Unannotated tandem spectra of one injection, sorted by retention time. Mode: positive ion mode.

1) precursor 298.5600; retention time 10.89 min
dominant [over 50%]:
183.1678 268.3081 279.1495
major [20 to 50%]:
270.3050 280.1074 281.0807
minor [5 to 20%]:
187.0837 201.0219 261.1705 269.3358

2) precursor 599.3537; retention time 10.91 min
dominant [over 50%]:
555.2410 580.2781 595.2363 597.2834
major [20 to 50%]:
203.0075 287.0838 423.1552 511.1587 582.2126 583.0399

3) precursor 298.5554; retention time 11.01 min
dominant [over 50%]:
279.2183
major [20 to 50%]:
183.1161 243.1471
minor [5 to 20%]:
123.0208 179.1780 219.2084 286.1153

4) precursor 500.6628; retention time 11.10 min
dominant [over 50%]:
482.3633
major [20 to 50%]:
483.3357
minor [5 to 20%]:
236.0851 481.3726
trace [up to 5%]:
480.3969 484.3589

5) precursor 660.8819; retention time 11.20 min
dominant [over 50%]:
247.0386 289.2528 642.3196
major [20 to 50%]:
363.2451 414.2841 499.3214 643.2919
minor [5 to 20%]:
345.2642 506.2971 644.3870

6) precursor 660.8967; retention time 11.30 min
dominant [over 50%]:
247.0802 289.2707 499.3501 642.3621
major [20 to 50%]:
345.2741 363.2658 414.2618 506.2672 614.3312 643.3247

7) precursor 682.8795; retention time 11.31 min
dominant [over 50%]:
539.3302
major [20 to 50%]:
540.3250 541.3301 665.3082
minor [5 to 20%]:
365.0764 420.1279 521.3375 567.3624 599.1716 666.3159

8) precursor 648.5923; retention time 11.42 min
dominant [over 50%]:
630.3010
major [20 to 50%]:
289.2394 416.3130 559.2525 631.3078
minor [5 to 20%]:
233.1010 487.3040 628.2571 629.3538 643.3666

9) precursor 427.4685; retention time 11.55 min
dominant [over 50%]:
303.1732
major [20 to 50%]:
301.2136 407.2348 409.2652
minor [5 to 20%]:
285.1008 304.2328 381.2592 391.2958 408.2392 410.2357

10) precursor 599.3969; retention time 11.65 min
dominant [over 50%]:
415.1997 555.2628
major [20 to 50%]:
486.3174 511.2708 537.2012 568.1163 580.2092 580.3834 581.3387
minor [5 to 20%]:
556.7607

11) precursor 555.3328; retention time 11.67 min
dominant [over 50%]:
511.2877 536.3492 539.2942
major [20 to 50%]:
371.1770 444.3089 468.1621 509.1828 520.2869 535.2563 538.2488

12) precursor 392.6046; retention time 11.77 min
dominant [over 50%]:
159.1023 172.0937 174.0896 201.1213
major [20 to 50%]:
145.0949 173.1074 266.2374 267.2288 268.1539 377.2087

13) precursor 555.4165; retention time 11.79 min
dominant [over 50%]:
371.1750 456.1732 511.2155 538.3242
major [20 to 50%]:
283.2494 375.2365 512.2446 535.2203 537.2606 539.3235

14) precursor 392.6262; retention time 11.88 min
dominant [over 50%]:
172.0701 173.1118 174.0772 373.2437 375.3011
major [20 to 50%]:
201.1280 266.1224 267.1569 268.2788 333.1780

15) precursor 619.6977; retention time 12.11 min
dominant [over 50%]:
332.0987
major [20 to 50%]:
333.0888 560.0916 600.4338 601.3811
minor [5 to 20%]:
391.1765 561.3746 584.3893 587.3055 602.1476

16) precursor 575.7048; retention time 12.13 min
dominant [over 50%]:
532.3595 533.2604
major [20 to 50%]:
277.1750 296.1547 332.0056 375.2314 425.1480 556.3943 557.2963 557.5197

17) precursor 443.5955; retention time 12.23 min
dominant [over 50%]:
425.2904
major [20 to 50%]:
407.3142 426.3152 427.3315
minor [5 to 20%]:
301.1804 315.1738 397.2807 409.3004 423.2634 424.2650

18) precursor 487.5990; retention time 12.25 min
dominant [over 50%]:
468.3705 470.3705
major [20 to 50%]:
305.1068 443.1475 467.2115 469.3209 471.2516
minor [5 to 20%]:
368.1912 408.0643 456.3333

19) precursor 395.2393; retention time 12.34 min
dominant [over 50%]:
311.1920 377.2683
major [20 to 50%]:
251.1344 269.1392 293.2133 307.1923 325.1665 375.2267 378.2874
minor [5 to 20%]:
312.2102

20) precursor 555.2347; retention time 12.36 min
dominant [over 50%]:
536.3109
major [20 to 50%]:
537.3420
minor [5 to 20%]:
446.2712 493.2550 511.2222 520.6185 538.3398 555.2419
trace [up to 5%]:
375.2619 535.4849

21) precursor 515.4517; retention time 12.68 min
dominant [over 50%]:
395.2890
major [20 to 50%]:
350.1955 435.2185
minor [5 to 20%]:
347.3127 350.7058 396.2820 411.3123 457.3320 496.3218
trace [up to 5%]:
427.2272

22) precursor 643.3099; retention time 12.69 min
dominant [over 50%]:
599.2595 624.2836 625.2114
major [20 to 50%]:
449.2774 514.2264 515.3136 626.3561
minor [5 to 20%]:
346.2324 347.1981 423.1757

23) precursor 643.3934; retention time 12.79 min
dominant [over 50%]:
625.3697
major [20 to 50%]:
415.2099 599.2797 626.3904
minor [5 to 20%]:
555.2803 556.3030 581.2395 624.3250 624.9814 627.2800

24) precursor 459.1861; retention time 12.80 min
dominant [over 50%]:
195.0419 200.1683 457.2769
major [20 to 50%]:
195.9903 201.0717 315.1056 376.0933 413.3438 439.3421 442.3072

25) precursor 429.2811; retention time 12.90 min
dominant [over 50%]:
411.2863
major [20 to 50%]:
383.3148 393.2870 412.3069
minor [5 to 20%]:
257.1660 285.1515 287.1563 315.1923 365.2769 384.3015

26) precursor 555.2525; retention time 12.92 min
dominant [over 50%]:
537.3318
major [20 to 50%]:
327.1646 538.3142
minor [5 to 20%]:
379.2557 419.0844 420.1967 423.2272 511.2578 536.2865 539.1367

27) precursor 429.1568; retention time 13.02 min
dominant [over 50%]:
409.2800
major [20 to 50%]:
410.2726 411.2741
minor [5 to 20%]:
285.1676 287.1328 303.1197 381.3484 383.2494 393.2555 412.2900

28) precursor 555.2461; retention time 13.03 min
dominant [over 50%]:
371.0433 537.3738
major [20 to 50%]:
511.2411 536.3483 538.3911
minor [5 to 20%]:
327.1429 371.9893 373.0929 535.3872 553.2046

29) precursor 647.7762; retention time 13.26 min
dominant [over 50%]:
611.3851
major [20 to 50%]:
277.0844 440.7424 441.2946 486.3032 490.3087 585.2805 612.3795 616.4294 631.4984

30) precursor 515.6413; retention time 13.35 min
dominant [over 50%]:
173.0531 182.0844 269.1780 414.3033 425.1470 494.5605
major [20 to 50%]:
231.0844 373.1475 384.3031 438.3030

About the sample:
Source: Fungi
Instrument: amaZon X
Preparation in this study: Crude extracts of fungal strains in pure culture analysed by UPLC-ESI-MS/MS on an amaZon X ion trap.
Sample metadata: setting: root endosphere isolate; method: UPLC-ESI-MS/MS, amaZon X; material: crude extract of pure fungal culture
Project: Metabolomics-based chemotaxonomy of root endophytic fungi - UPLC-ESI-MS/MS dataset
